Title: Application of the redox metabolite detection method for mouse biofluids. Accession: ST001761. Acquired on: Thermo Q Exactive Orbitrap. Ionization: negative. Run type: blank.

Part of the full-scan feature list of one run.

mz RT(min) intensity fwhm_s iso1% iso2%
235.181 0.55 4.6e5 4 13 -
111.023 0.55 4.6e5 12 - -
117.931 0.55 4.4e5 19 - -
91.025 0.57 1.2e6 9 - -
255.238 0.59 1.5e6 4 - -
137.943 0.60 4.8e6 15 - -
133.947 0.60 3.4e6 16 - -
143.110 0.60 2.3e6 16 - -
157.126 0.60 2.1e6 6 - -
85.031 0.60 2.1e6 7 - -
94.982 0.60 1.9e6 24 - -
87.046 0.60 1.0e6 16 - -
261.152 0.62 8.1e5 56 - -
177.094 0.62 6.5e5 54 - -
134.897 0.62 5.8e5 6 - -
264.163 0.62 5.0e5 64 19 -
233.157 0.62 4.9e5 64 - -
238.132 0.64 1.9e6 8 - -
165.022 0.65 9.4e5 9 9 -
135.944 0.67 7.3e5 6 - -
166.056 0.70 7.6e6 25 - -
237.122 0.70 8.9e5 6 22 6
199.173 0.70 8.7e5 54 15 -
219.178 0.72 2.6e6 54 - -
134.897 0.75 5.6e5 9 - -
85.030 0.77 2.2e6 9 - -
237.135 0.82 1.7e6 3 - -
135.950 0.82 1.0e6 6 - -
194.908 0.82 8.2e5 54 - -
249.152 0.82 5.5e5 56 - -
237.111 0.82 4.2e5 4 - -
124.945 0.90 4.6e5 37 - -
337.054 0.94 6.8e5 56 - -
135.972 0.95 6.1e5 12 - -
143.917 0.95 4.8e5 39 11 -
237.136 0.97 1.7e6 4 - -
166.061 0.97 1.0e6 4 - -
135.950 0.97 8.4e5 4 - -
237.116 0.97 5.9e5 4 - -
85.030 1.00 2.0e6 6 5 -
94.982 1.00 1.9e6 6 - -
170.999 1.07 5.9e5 54 - -
237.137 1.07 4.1e5 4 - -
166.056 1.10 7.6e6 21 6 -
116.929 1.10 3.1e6 13 - -
169.100 1.10 1.2e6 54 - -
85.030 1.12 2.2e6 10 - -
117.056 1.12 1.2e6 12 - -
91.023 1.15 1.2e6 12 3 -
154.089 1.17 5.3e6 54 - -
238.130 1.17 2.2e6 37 - -
94.981 1.17 1.9e6 13 - -
111.021 1.22 4.9e5 34 - -
237.127 1.25 1.6e7 45 - -
115.077 1.27 6.8e5 10 - -
116.930 1.35 2.6e6 7 - -
117.057 1.35 1.1e6 10 - -
307.170 1.35 4.1e5 56 - -
102.057 1.37 7.0e5 12 5 -
94.982 1.40 1.9e6 7 - -
237.120 1.47 1.4e6 6 - -
239.134 1.47 6.7e5 4 - -
154.092 1.50 5.2e6 6 - -
85.032 1.50 2.0e6 4 - -
143.112 1.50 1.8e6 6 - -
262.148 1.50 7.4e5 64 - -
115.078 1.50 7.1e5 7 - -
102.058 1.50 7.1e5 7 - -
111.022 1.50 5.2e5 7 - -
154.089 1.52 5.3e6 4 - -
116.930 1.52 2.5e6 4 11 -
143.109 1.52 1.7e6 4 - -
133.946 1.52 1.5e6 4 4 -
137.942 1.52 1.1e6 4 - -
261.154 1.52 6.0e5 7 - -
85.030 1.55 2.1e6 4 - -
94.982 1.55 1.9e6 4 - -
157.125 1.55 1.5e6 4 - -
281.253 1.55 1.0e6 7 - -
135.973 1.55 5.8e5 7 - -
238.112 1.56 5.1e5 7 - -
239.143 1.57 6.5e6 4 13 -
194.908 1.57 5.9e5 13 - -
237.128 1.60 1.6e7 7 13 2
239.146 1.60 7.0e6 4 - -
154.091 1.60 5.1e6 4 - -
135.948 1.60 2.6e6 4 - -
255.237 1.60 1.7e6 7 - -
260.133 1.60 7.1e5 7 - -
337.055 1.60 5.0e5 7 - -
283.267 1.62 4.9e5 57 19 -
249.154 1.62 4.2e5 7 - -
219.178 1.64 2.4e6 24 - -
111.022 1.64 5.3e5 10 - -
166.056 1.67 7.3e6 4 - -
135.946 1.67 2.6e6 6 - -
116.930 1.67 2.3e6 6 - -
85.030 1.67 2.1e6 4 - -
94.982 1.67 2.0e6 4 - -
143.109 1.67 1.7e6 7 - -
